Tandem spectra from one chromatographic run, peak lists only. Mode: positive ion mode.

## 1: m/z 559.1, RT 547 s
135.0 3
227.0 2
234.0 3
263.1 2
298.1 3
301.2 3
302.2 2
348.9 2
356.1 2
372.1 2
395.5 2
402.6 2
406.9 3
449.2 3
495.7 2
501.0 2
512.8 2
513.1 2
520.2 3
557.4 3
559.1 100
559.4 4

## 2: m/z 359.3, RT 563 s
47.9 10
80.8 10
95.1 11
99.1 10
109.1 19
113.1 10
117.5 13
143.7 10
167.2 10
167.8 10
183.2 11
245.5 10
263.1 12
267.3 31
268.3 24
285.3 27
288.9 10
329.1 11
331.7 10
341.0 11
341.3 100
342.3 12

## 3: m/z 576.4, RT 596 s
160.1 10
163.1 11
216.9 10
219.1 12
227.0 12
230.9 10
232.4 16
246.2 11
306.9 11
333.0 11
347.8 15
557.4 20
565.9 10
566.4 11
566.6 13
569.3 12
573.3 12
573.4 10
573.9 16
574.4 37
574.5 10
576.4 100

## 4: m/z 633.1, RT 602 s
69.2 5
90.5 4
149.1 4
159.0 9
227.0 9
275.1 3
285.0 4
294.9 4
362.9 5
363.9 5
371.1 5
424.3 3
430.9 9
498.9 4
504.2 3
592.9 4
604.3 4
619.4 4
633.2 100
633.3 4
633.4 4
633.4 4

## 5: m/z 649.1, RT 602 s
159.0 5
226.9 9
243.9 8
270.1 12
284.0 10
291.2 8
311.9 7
354.0 8
378.9 10
420.1 9
421.0 11
429.9 8
442.9 10
443.9 9
447.9 10
517.5 9
623.4 12
627.5 8
645.4 12
647.4 12
649.1 100
649.4 11

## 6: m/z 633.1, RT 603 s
102.4 3
135.0 4
159.0 5
163.0 3
199.1 4
227.0 10
243.9 3
294.9 4
362.9 10
405.8 3
430.9 5
465.2 4
495.1 3
497.4 3
511.9 3
523.0 3
524.1 3
585.1 3
629.4 3
631.4 5
633.2 100
633.4 10

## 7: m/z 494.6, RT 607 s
131.2 7
135.0 7
159.0 12
210.2 6
216.2 6
226.9 5
226.9 6
236.8 5
267.2 6
270.3 6
274.6 5
276.1 6
323.2 6
421.2 5
447.8 7
458.2 6
460.3 7
465.8 6
490.8 7
491.4 6
494.6 100
494.7 6

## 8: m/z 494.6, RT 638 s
91.0 6
93.2 5
127.5 4
137.1 5
168.9 5
209.1 4
209.3 5
219.9 4
226.9 20
227.9 4
283.3 5
288.9 5
306.9 4
324.9 4
362.9 4
427.2 5
428.2 5
430.5 4
456.7 5
464.8 5
469.1 5
494.6 100

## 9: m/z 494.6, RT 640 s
116.1 4
135.0 4
159.0 9
179.9 3
185.4 4
198.2 3
227.0 23
249.0 4
292.2 3
294.9 8
310.7 3
351.2 3
352.9 4
357.1 3
359.0 6
379.5 4
418.4 4
453.8 5
492.6 4
492.8 4
494.6 100
494.7 4

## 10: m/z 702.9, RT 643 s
45.1 10
71.9 10
159.0 27
193.0 13
227.0 100
228.0 13
294.9 9
300.0 9
300.8 10
362.9 29
363.9 11
369.2 9
390.9 9
430.9 53
461.3 9
498.9 46
534.2 9
566.9 37
634.9 11
635.9 9
699.0 9
701.2 10

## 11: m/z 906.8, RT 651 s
159.0 22
227.0 100
243.9 10
294.9 21
362.9 30
363.9 10
379.9 11
430.9 11
431.9 12
465.2 9
498.9 16
509.0 9
514.9 11
522.9 9
566.9 16
592.8 10
634.9 27
635.0 9
677.8 12
702.9 21
737.2 10
770.9 29

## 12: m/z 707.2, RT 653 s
159.0 7
174.9 4
205.8 4
227.0 12
228.0 4
304.7 4
329.7 4
363.9 4
430.9 11
431.9 9
435.2 4
454.3 4
485.1 4
495.6 4
566.9 6
572.0 4
573.3 4
602.7 4
703.4 4
704.6 4
705.5 11
707.2 100

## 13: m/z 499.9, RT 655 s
56.8 8
97.3 6
126.1 7
149.0 6
159.0 22
189.8 6
226.9 7
226.9 100
227.2 8
227.9 6
228.1 6
229.0 7
296.1 7
320.9 6
321.6 7
362.9 24
365.0 6
388.9 7
430.9 9
433.3 7
457.1 7
497.6 8

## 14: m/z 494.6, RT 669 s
157.9 3
159.0 5
163.2 3
210.8 4
226.9 19
254.2 3
270.3 4
292.2 3
305.9 3
337.3 3
352.3 3
360.3 3
362.9 4
379.9 3
451.0 3
455.1 3
469.9 3
472.9 3
492.3 3
492.5 3
494.6 100
494.7 3

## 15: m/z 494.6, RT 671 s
113.2 2
159.0 3
172.1 2
227.0 7
270.3 4
294.9 5
331.6 3
348.9 2
349.5 3
362.9 6
380.9 2
385.2 3
386.2 2
408.3 2
418.0 3
431.8 3
451.5 2
461.8 3
462.0 3
491.3 3
494.6 100
494.7 3

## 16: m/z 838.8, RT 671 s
96.7 8
159.0 34
180.6 8
214.3 13
216.0 9
226.9 100
260.9 9
302.2 8
339.4 8
362.9 48
430.9 12
498.9 24
546.9 8
566.9 23
609.2 8
634.9 18
634.9 12
648.1 8
702.8 19
703.9 11
770.9 8
838.6 9

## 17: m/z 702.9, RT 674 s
79.8 9
98.4 10
159.0 70
165.2 10
218.9 10
227.0 100
270.0 9
294.9 54
362.9 55
430.9 57
431.9 22
432.9 9
487.4 9
498.9 28
499.1 11
499.9 11
566.9 24
634.9 15
637.9 10
665.9 10
678.8 11
700.0 10

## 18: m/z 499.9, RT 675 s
47.7 6
58.0 7
65.6 6
65.9 7
159.0 26
175.7 7
227.0 100
228.0 11
232.1 6
287.1 6
294.9 14
320.9 7
353.1 6
362.9 18
430.9 8
441.3 7
447.8 7
455.3 7
496.6 9
497.3 6
497.3 8
497.6 7

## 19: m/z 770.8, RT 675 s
159.0 30
226.7 9
227.0 100
227.9 14
243.9 10
264.9 10
294.9 16
298.9 10
362.9 18
430.9 58
431.9 11
497.9 10
498.9 48
555.9 10
566.4 9
566.9 33
567.9 10
608.9 9
634.9 20
702.9 16
703.9 12
771.0 9

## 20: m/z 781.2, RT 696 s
79.2 10
90.1 12
97.1 8
157.0 8
159.0 11
169.3 9
226.9 51
271.0 9
294.9 14
330.3 8
352.9 9
430.9 16
447.9 9
498.9 13
592.8 9
644.9 10
649.6 11
660.3 9
725.8 10
779.2 12
779.5 32
781.2 100

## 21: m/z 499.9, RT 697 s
79.6 7
108.0 9
142.3 7
148.2 6
149.4 6
156.9 6
159.0 28
191.0 7
198.8 7
205.5 7
214.5 7
227.0 100
227.9 7
229.0 14
244.3 8
294.9 17
295.0 6
295.9 7
355.1 10
362.9 23
388.8 7
391.2 7

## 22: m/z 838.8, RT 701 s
135.0 6
159.0 15
161.0 6
227.0 100
228.0 8
229.0 6
271.0 6
294.9 8
316.7 7
362.9 21
366.9 6
391.7 6
430.9 11
431.9 6
498.9 20
566.9 24
568.9 10
634.9 15
635.9 6
701.9 6
702.9 17
838.5 6

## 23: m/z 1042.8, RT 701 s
133.1 8
149.3 10
159.0 16
199.0 11
227.0 100
261.3 9
294.9 35
362.9 54
366.3 9
389.2 9
430.9 20
432.1 10
432.9 9
437.9 12
470.4 10
567.9 10
702.9 19
770.9 12
838.8 15
906.8 28
936.3 10
969.8 10

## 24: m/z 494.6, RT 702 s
59.3 3
149.9 3
159.0 8
223.1 3
227.0 25
242.3 3
242.4 3
243.9 3
264.2 3
270.3 3
276.9 3
305.2 3
362.9 8
420.4 3
451.8 3
455.1 3
458.3 3
483.5 3
488.8 4
491.8 3
494.4 4
494.6 100

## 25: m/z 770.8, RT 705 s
83.1 9
91.0 7
117.7 8
159.0 31
193.9 7
212.8 8
227.0 100
228.0 21
229.0 11
294.9 30
362.9 40
363.9 17
430.9 75
431.9 19
498.9 35
499.9 8
566.9 29
634.9 29
702.9 17
728.4 7
770.6 9
770.9 8

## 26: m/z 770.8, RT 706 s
159.0 52
164.7 8
165.0 8
214.9 9
226.0 10
227.0 100
228.0 9
294.9 12
362.9 25
430.9 66
431.9 10
432.9 14
464.9 8
491.9 8
498.9 47
499.9 10
566.9 37
634.9 30
702.9 10
703.9 10
750.8 9
768.7 10

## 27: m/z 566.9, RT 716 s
82.4 7
86.4 6
127.4 6
159.0 46
201.6 7
227.0 100
228.0 7
294.9 54
310.3 7
352.1 6
362.9 49
363.9 16
430.9 40
431.0 7
470.3 6
496.3 6
533.8 7
563.4 6
563.8 6
565.1 6
565.3 7
566.9 7

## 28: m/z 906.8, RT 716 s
105.7 9
113.4 10
143.6 8
159.0 16
227.0 100
228.0 16
294.9 19
362.9 40
430.9 14
442.9 10
482.6 8
498.9 9
520.4 8
566.9 28
567.9 10
595.4 8
624.8 8
634.9 19
635.9 12
702.9 26
770.9 24
906.6 15

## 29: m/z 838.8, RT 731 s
159.0 24
227.0 100
228.0 10
230.2 6
233.9 7
271.0 11
294.9 13
301.0 6
362.9 28
430.9 25
431.9 10
498.9 38
566.9 34
567.0 6
567.9 10
634.9 24
662.9 6
671.0 6
702.9 30
703.9 7
768.8 6
770.8 10

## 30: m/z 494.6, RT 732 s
49.3 4
86.9 4
104.1 4
123.1 4
159.0 6
181.9 4
200.6 4
226.9 23
237.2 4
242.3 9
263.1 5
270.3 4
270.3 4
270.8 4
276.8 4
294.9 8
362.9 7
374.1 5
377.9 4
424.2 5
489.8 4
494.6 100

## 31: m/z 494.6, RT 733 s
71.4 4
90.5 3
119.5 3
145.1 3
159.0 6
226.9 30
242.3 3
270.3 7
271.0 3
290.8 4
294.9 7
324.1 4
358.1 4
383.2 4
390.7 3
426.8 4
459.3 3
471.8 5
491.3 6
492.3 4
494.4 4
494.6 100

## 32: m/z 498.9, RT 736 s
83.7 7
88.9 8
143.0 8
147.2 8
159.0 41
173.3 7
198.3 7
227.0 100
228.0 11
294.9 25
315.9 7
362.9 31
363.9 7
371.5 7
398.2 8
429.3 10
430.9 14
431.1 7
456.1 8
495.6 33
496.3 7
496.6 9

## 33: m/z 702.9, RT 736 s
50.2 6
91.0 6
92.6 7
99.8 6
158.5 6
159.0 43
226.9 100
253.8 7
294.9 11
349.2 6
362.9 26
430.9 48
431.0 7
431.9 12
432.0 7
498.9 26
551.6 7
566.9 16
634.9 11
700.5 6
702.8 7
702.9 7

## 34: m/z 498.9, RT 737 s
47.7 4
54.0 5
156.0 4
158.5 4
159.0 23
181.9 5
193.4 4
213.4 5
226.5 4
227.0 100
228.0 5
228.9 6
294.9 14
362.9 14
367.2 4
430.9 4
478.5 4
495.3 5
495.6 13
496.3 4
496.6 11
496.8 4

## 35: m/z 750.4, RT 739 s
135.0 9
159.0 5
227.0 11
228.0 4
271.0 6
294.9 5
321.2 4
430.9 9
522.4 4
566.9 6
610.9 8
653.5 4
682.8 4
693.3 8
694.1 4
694.4 5
709.4 100
710.4 52
711.4 49
712.4 29
750.4 5
750.5 5

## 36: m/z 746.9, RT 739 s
60.4 4
135.0 5
200.9 5
227.0 5
271.0 4
312.0 5
319.8 5
362.9 5
391.3 4
404.9 4
430.9 4
482.6 5
524.9 4
592.6 4
653.3 9
694.4 7
709.3 6
709.4 100
710.4 20
711.4 12
744.6 5
745.0 4

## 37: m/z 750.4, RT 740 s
135.0 9
159.0 4
218.9 4
225.1 4
226.9 6
271.0 5
286.9 4
344.0 4
407.3 4
420.9 4
434.9 4
551.4 4
586.7 4
693.3 7
709.4 100
710.4 62
711.4 58
712.3 4
712.4 35
713.4 8
750.4 4
750.6 4

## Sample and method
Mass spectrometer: maXis
Preparation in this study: Compounds in DMSO at 10 mM, pooled from plate wells, analysed by LC-MS/MS on a maXis qTOF.
Study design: A reference library of FDA-approved and NIH clinical collection drugs dissolved in DMSO was analysed by LC-MS/MS to build spectral library entries. Each run holds pooled compounds from plate wells, so there is no biological comparison.
Material: pooled drug library compounds in DMSO
Extract: DMSO
Run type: standard
Title: FDA(Selleckchemicals) NIHcollectionIandII
